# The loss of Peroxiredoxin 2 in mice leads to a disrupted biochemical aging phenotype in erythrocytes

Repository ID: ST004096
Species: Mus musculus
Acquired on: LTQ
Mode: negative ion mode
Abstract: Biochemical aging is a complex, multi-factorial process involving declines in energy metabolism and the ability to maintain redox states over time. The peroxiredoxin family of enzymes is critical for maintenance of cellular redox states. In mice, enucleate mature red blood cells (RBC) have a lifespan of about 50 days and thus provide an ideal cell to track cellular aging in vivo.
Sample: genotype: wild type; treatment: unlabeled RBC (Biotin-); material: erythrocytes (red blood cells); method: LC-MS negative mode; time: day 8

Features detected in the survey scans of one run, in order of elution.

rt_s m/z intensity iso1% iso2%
232 342.4 2.0e3 - -
232 387.8 1.6e3 - -
232 433.6 1.4e3 - -
232 262.3 1.4e3 - -
233 325.2 1.6e3 - -
233 569.4 1.5e3 - -
233 500.5 2.1e3 - -
233 329.8 2.0e3 - -
233 335.4 1.4e3 - -
233 374.9 1.4e3 - -
233 430.5 1.4e3 - -
234 364.3 3.3e3 - -
234 396.1 2.1e3 - -
234 510.1 1.5e3 - -
234 320.6 2.8e3 - -
234 174.2 1.9e3 - -
234 502.3 1.8e3 - -
234 399.4 1.5e3 - -
235 415.6 1.7e3 - -
235 581.8 1.6e3 - -
235 482.7 1.6e3 - -
235 359.0 1.6e3 - -
235 462.1 1.5e3 - -
235 460.8 1.4e3 - -
235 333.6 3.3e3 - -
235 156.2 2.2e3 - -
235 406.6 2.0e3 - -
235 416.7 1.9e3 - -
235 424.7 1.8e3 43 -
235 386.1 1.8e3 - -
235 328.0 1.5e3 - -
235 404.0 1.4e3 - -
235 332.6 1.4e3 - -
235 484.7 1.4e3 - -
236 316.5 3.0e3 - -
236 490.8 1.7e3 - -
236 370.0 1.4e3 - -
236 412.8 2.2e3 - -
236 422.4 1.6e3 - -
236 371.4 1.5e3 - -
236 275.0 2.1e3 - -
236 417.5 2.1e3 - -
236 478.1 1.9e3 - -
236 265.2 1.8e3 - -
236 592.2 1.7e3 - -
236 451.5 1.6e3 - -
236 441.6 1.5e3 - -
237 202.2 4.3e3 - -
237 345.0 4.1e3 - -
237 373.4 2.3e3 - -
237 540.2 1.4e3 - -
237 596.7 1.4e3 - -
237 378.5 1.7e3 - -
237 303.9 1.4e3 - -
237 446.7 1.4e3 - -
237 426.8 1.4e3 - -
238 242.3 1.5e4 - -
238 298.2 7.2e3 - -
238 329.0 4.2e3 - -
238 464.6 2.5e3 41 -
238 477.8 2.3e3 - -
238 258.2 1.9e3 - -
238 442.6 1.8e3 - -
238 315.6 1.4e3 - -
238 363.4 1.8e3 - -
238 395.3 1.8e3 - -
238 494.3 1.4e3 - -
238 419.0 1.4e3 - -
239 228.3 5.3e3 - -
239 341.2 2.7e3 - -
239 421.6 1.6e3 - -
239 346.0 1.5e3 - -
239 418.0 2.4e3 - -
239 501.7 1.7e3 - -
240 286.5 3.1e3 - -
240 433.9 1.7e3 - -
240 516.6 1.4e3 - -
240 132.3 5.7e3 - -
240 259.2 4.7e3 - -
240 445.2 1.4e3 - -
240 384.6 1.4e3 - -
241 433.3 2.1e3 - -
241 413.3 1.7e3 - -
241 317.6 1.5e4 - -
241 356.8 4.7e3 - -
241 252.1 2.9e3 - -
241 392.6 2.0e3 - -
241 456.6 1.9e3 - -
241 414.5 1.6e3 - -
241 400.1 1.6e3 - -
241 313.1 1.1e4 - -
241 314.2 4.6e3 - -
241 462.5 2.9e3 - -
241 339.0 2.3e3 - -
241 296.4 2.1e3 - -
241 632.1 2.1e3 - -
241 518.1 2.1e3 - -
241 476.8 2.1e3 - -
241 409.6 1.5e3 - -
241 432.6 1.5e3 - -
241 340.8 1.4e3 - -
241 593.0 1.4e3 - -
242 266.6 3.4e3 - -
242 539.7 3.3e3 - -
242 370.7 3.1e3 - -
242 700.1 2.4e3 - -
242 479.7 2.3e3 - -
242 216.3 2.2e3 - -
242 471.7 2.1e3 - -
242 263.0 2.0e3 - -
242 335.5 1.9e3 - -
242 388.7 1.7e3 - -
242 260.1 1.6e3 - -
242 294.2 1.5e3 - -
242 652.5 1.5e3 - -
242 361.0 1.4e3 - -
242 220.0 1.3e4 - -
242 219.2 1.3e4 - -
242 178.2 6.8e3 - -
242 587.8 6.0e3 - -
242 215.2 5.9e3 - -
242 233.0 3.2e3 - -
242 350.8 2.6e3 - -
242 502.6 2.3e3 - -
242 234.2 2.2e3 - -
242 306.4 2.1e3 - -
242 616.1 2.1e3 - -
242 473.5 2.0e3 - -
242 391.8 1.9e3 - -
242 591.4 1.9e3 - -
242 291.1 1.8e3 - -
242 351.7 1.6e3 - -
242 618.3 1.6e3 - -
242 459.3 1.6e3 - -
242 323.2 1.6e3 - -
242 574.6 1.5e3 - -
242 687.3 1.5e3 - -
242 633.6 1.5e3 - -
242 582.2 1.5e3 - -
242 366.5 1.5e3 - -
243 316.0 1.1e4 - -
243 218.1 8.5e3 - -
243 155.2 8.4e3 - -
243 400.8 4.2e3 - -
243 217.1 3.9e3 - -
243 611.1 2.7e3 - -
243 376.9 2.7e3 - -
243 674.8 2.6e3 - -
243 303.0 2.6e3 - -
243 367.3 2.5e3 - -
243 685.2 2.5e3 - -
243 373.1 2.3e3 - -
243 396.9 2.1e3 - -
243 672.8 2.1e3 - -
243 711.5 2.0e3 - -
243 362.5 2.0e3 - -
243 292.3 1.8e3 - -
243 470.3 1.8e3 - -
243 820.7 1.8e3 - -
243 522.9 1.7e3 - -
243 647.6 1.6e3 - -
243 457.0 1.6e3 - -
243 251.5 1.5e3 - -
243 308.5 1.4e3 - -
243 488.7 1.4e3 - -
243 203.1 6.9e3 - -
243 208.1 3.4e3 - -
243 228.2 3.3e3 - -
243 326.5 3.1e3 - -
243 274.7 2.9e3 - -
243 343.1 2.7e3 - -
243 355.0 2.3e3 - -
243 662.4 2.1e3 - -
243 368.7 2.1e3 - -
243 339.3 2.0e3 - -
243 375.5 2.0e3 - -
243 474.6 1.7e3 - -
243 481.4 1.7e3 - -
243 464.6 1.7e3 - -
243 538.7 1.6e3 - -
243 704.9 1.6e3 - -
243 724.4 1.6e3 - -
243 339.9 1.5e3 - -
243 576.2 1.5e3 - -
243 492.7 1.5e3 - -
243 524.2 1.4e3 - -
243 447.6 1.4e3 - -
243 328.6 4.0e3 - -
243 628.6 2.0e3 - -
243 347.9 1.9e3 - -
243 393.7 1.7e3 - -
243 552.8 1.5e3 - -
243 454.7 1.4e3 - -
243 465.8 1.4e3 - -
244 374.4 2.9e3 - -
244 441.0 2.3e3 - -
244 436.6 2.0e3 - -
244 461.6 2.0e3 - -
244 764.2 1.8e3 - -
244 449.6 1.6e3 - -
